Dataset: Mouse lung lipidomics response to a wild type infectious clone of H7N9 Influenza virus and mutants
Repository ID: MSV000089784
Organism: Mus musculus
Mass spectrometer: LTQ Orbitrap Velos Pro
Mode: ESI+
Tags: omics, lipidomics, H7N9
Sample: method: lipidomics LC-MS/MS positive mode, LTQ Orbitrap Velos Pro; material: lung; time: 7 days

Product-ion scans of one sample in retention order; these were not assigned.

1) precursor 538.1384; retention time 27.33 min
149.044 | 18; 263.900 | 14; 281.050 | 10; 283.047 | 14; 299.060 | 15; 301.057 | 17; 304.902 | 24; 322.913 | 38; 360.837 | 28; 394.843 | 8; 417.033 | 10; 419.850 | 100; 453.855 | 10; 478.863 | 46

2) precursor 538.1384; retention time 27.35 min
281.095 | 8; 282.132 | 4; 283.077 | 8; 397.362 | 2; 419.836 | 7; 475.349 | 4; 477.758 | 7; 478.882 | 11; 480.048 | 3; 493.400 | 6; 504.088 | 2; 505.132 | 30; 519.517 | 4; 521.023 | 100

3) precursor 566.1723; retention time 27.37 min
223.093 | 30; 299.078 | 28; 462.095 | 26; 484.189 | 29; 503.601 | 39; 504.451 | 47; 507.329 | 50; 509.469 | 34; 521.591 | 31; 522.358 | 100; 531.499 | 27; 548.619 | 34; 549.504 | 85; 550.360 | 36

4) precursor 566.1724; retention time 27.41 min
280.975 | 39; 297.065 | 38; 298.980 | 31; 372.134 | 45; 411.404 | 29; 425.347 | 42; 461.024 | 38; 490.580 | 16; 503.374 | 51; 506.324 | 20; 520.514 | 24; 521.194 | 99; 548.292 | 100; 549.448 | 23

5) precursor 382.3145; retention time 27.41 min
101.896 | 3; 103.075 | 100; 110.103 | 4; 114.882 | 3; 162.068 | 3; 311.291 | 6; 323.222 | 9; 330.029 | 4; 337.773 | 3; 364.353 | 3

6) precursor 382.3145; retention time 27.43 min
103.021 | 100; 175.080 | 55; 308.313 | 5; 310.227 | 2; 319.302 | 6; 322.229 | 9; 325.921 | 3; 337.296 | 28; 339.380 | 3; 340.269 | 4; 346.292 | 6; 347.305 | 4; 364.222 | 39; 365.273 | 14

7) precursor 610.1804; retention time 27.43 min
149.044 | 16; 167.054 | 4; 184.072 | 5; 221.083 | 27; 239.093 | 11; 266.997 | 5; 281.050 | 13; 285.008 | 30; 299.060 | 19; 344.975 | 6; 355.068 | 100; 400.982 | 11; 415.034 | 9; 418.993 | 6

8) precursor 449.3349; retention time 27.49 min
291.102 | 11; 313.287 | 16; 361.334 | 11; 375.332 | 8; 386.289 | 11; 389.353 | 17; 391.298 | 14; 393.121 | 50; 403.397 | 7; 404.297 | 20; 431.389 | 100; 432.422 | 17; 433.229 | 53; 440.981 | 9

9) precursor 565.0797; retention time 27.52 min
341.269 | 8; 364.298 | 5; 371.041 | 100; 392.423 | 5; 393.343 | 6; 491.377 | 6; 504.155 | 7; 505.318 | 9; 507.355 | 15; 520.342 | 6; 529.003 | 6; 546.650 | 31; 547.565 | 38; 548.440 | 9

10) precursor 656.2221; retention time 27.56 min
206.913 | 7; 222.961 | 20; 265.077 | 8; 297.043 | 5; 355.017 | 34; 371.043 | 100; 389.124 | 3; 392.370 | 11; 429.100 | 3; 445.111 | 40; 593.144 | 21; 637.631 | 3; 638.613 | 8; 639.449 | 2

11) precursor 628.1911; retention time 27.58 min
223.124 | 15; 269.188 | 8; 341.311 | 100; 371.188 | 17; 445.221 | 10; 529.409 | 6; 565.561 | 11; 568.504 | 10; 570.348 | 5; 583.528 | 12; 593.218 | 12; 609.614 | 7; 610.489 | 39; 611.549 | 15

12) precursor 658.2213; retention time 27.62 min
223.073 | 15; 267.136 | 75; 355.106 | 10; 357.096 | 16; 371.103 | 32; 372.084 | 28; 373.102 | 60; 392.281 | 100; 445.196 | 10; 447.108 | 26; 517.422 | 39; 595.250 | 26; 640.453 | 57; 641.588 | 12

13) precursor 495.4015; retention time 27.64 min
255.274 | 6; 259.126 | 9; 403.310 | 5; 407.181 | 4; 413.397 | 8; 432.338 | 5; 435.323 | 25; 436.369 | 6; 437.365 | 5; 439.204 | 7; 450.292 | 19; 463.531 | 5; 477.440 | 100; 478.422 | 25

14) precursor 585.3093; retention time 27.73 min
194.990 | 70; 341.297 | 20; 501.169 | 15; 503.405 | 15; 504.335 | 24; 511.409 | 18; 522.429 | 61; 525.461 | 22; 527.217 | 28; 540.421 | 49; 553.429 | 18; 566.749 | 32; 567.502 | 100; 568.309 | 30

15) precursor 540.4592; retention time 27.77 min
283.081 | 8; 285.007 | 5; 327.236 | 5; 411.333 | 9; 459.443 | 22; 477.422 | 95; 480.393 | 13; 482.404 | 8; 495.313 | 60; 506.242 | 5; 507.199 | 23; 522.299 | 53; 523.259 | 100; 524.310 | 7

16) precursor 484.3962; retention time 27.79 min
123.081 | 2; 179.172 | 3; 351.401 | 3; 385.412 | 2; 403.430 | 6; 421.298 | 32; 424.268 | 7; 425.191 | 3; 426.375 | 2; 439.340 | 100; 440.314 | 3; 449.382 | 2; 466.376 | 24; 467.418 | 15

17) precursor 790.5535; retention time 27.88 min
184.005 | 8; 185.042 | 1; 605.595 | 100; 606.497 | 2; 649.526 | 2; 650.481 | 32; 690.517 | 10; 754.604 | 2; 771.620 | 4; 772.588 | 20

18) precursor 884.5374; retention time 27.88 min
124.937 | 4; 124.999 | 5; 142.947 | 4; 182.061 | 2; 184.072 | 100; 219.175 | 3; 249.076 | 3; 386.985 | 3; 465.234 | 12; 513.230 | 21; 797.501 | 36

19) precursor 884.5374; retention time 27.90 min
600.298 | 6; 624.595 | 12; 648.471 | 6; 680.470 | 5; 699.532 | 17; 743.584 | 6; 754.598 | 8; 797.540 | 100; 825.634 | 8; 834.656 | 6; 848.610 | 10; 852.637 | 19; 854.632 | 5; 866.605 | 74

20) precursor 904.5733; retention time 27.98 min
100.987 | 5; 100.992 | 5; 104.028 | 5; 133.085 | 7; 184.072 | 100; 210.955 | 7; 341.303 | 15; 469.411 | 7; 503.751 | 6; 721.492 | 19; 768.427 | 6; 817.460 | 30

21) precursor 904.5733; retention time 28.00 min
521.360 | 10; 719.690 | 16; 754.550 | 9; 763.670 | 13; 817.577 | 24; 818.678 | 10; 845.617 | 35; 854.630 | 11; 856.638 | 12; 868.656 | 16; 872.570 | 33; 886.502 | 100; 887.884 | 13; 904.571 | 21

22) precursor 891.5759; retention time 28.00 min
120.965 | 13; 184.072 | 100; 185.076 | 10; 195.002 | 3; 219.173 | 7; 385.271 | 11; 386.274 | 13; 387.278 | 8; 407.252 | 11; 408.256 | 19; 409.259 | 9; 505.230 | 7; 506.233 | 13; 507.236 | 8

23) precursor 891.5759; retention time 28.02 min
184.022 | 9; 408.372 | 11; 505.275 | 54; 506.302 | 100; 507.317 | 74; 524.396 | 17; 525.478 | 16; 623.511 | 20; 652.495 | 16; 653.513 | 37; 666.602 | 9; 667.471 | 17; 706.651 | 13; 873.610 | 75

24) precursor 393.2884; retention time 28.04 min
113.037 | 34; 114.082 | 18; 148.928 | 74; 149.946 | 68; 150.982 | 44; 166.972 | 15; 167.989 | 12; 168.956 | 10; 262.114 | 15; 263.081 | 24; 279.156 | 18; 280.127 | 75; 281.078 | 100; 375.281 | 21

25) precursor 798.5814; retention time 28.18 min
184.043 | 6; 327.284 | 5; 364.280 | 7; 407.188 | 5; 417.284 | 5; 435.291 | 10; 613.587 | 18; 639.601 | 10; 657.569 | 39; 722.691 | 6; 740.697 | 5; 762.595 | 12; 780.586 | 100; 781.585 | 10

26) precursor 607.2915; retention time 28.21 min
216.988 | 13; 323.249 | 18; 413.273 | 100; 413.963 | 7; 588.557 | 2; 589.601 | 4

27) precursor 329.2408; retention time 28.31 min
175.044 | 9; 176.990 | 5; 183.122 | 4; 197.145 | 4; 250.958 | 53; 252.963 | 100; 253.744 | 6; 255.115 | 7; 268.292 | 13; 269.197 | 7; 284.042 | 19; 287.147 | 5; 311.100 | 38; 312.228 | 16

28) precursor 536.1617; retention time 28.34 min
149.044 | 59; 167.054 | 13; 221.083 | 13; 223.062 | 10; 239.093 | 6; 281.049 | 76; 299.060 | 100; 326.964 | 7; 341.015 | 11; 344.974 | 26; 359.026 | 16; 415.034 | 38; 417.854 | 13; 476.868 | 9

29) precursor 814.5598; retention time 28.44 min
184.011 | 7; 627.705 | 3; 628.794 | 7; 629.633 | 100; 655.567 | 6; 673.592 | 31; 674.527 | 8; 714.519 | 23; 753.587 | 2; 764.600 | 2; 778.597 | 7; 795.805 | 2; 796.625 | 41; 797.658 | 2

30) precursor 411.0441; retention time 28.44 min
104.992 | 1; 217.017 | 100; 327.076 | 2; 329.241 | 12; 369.124 | 2
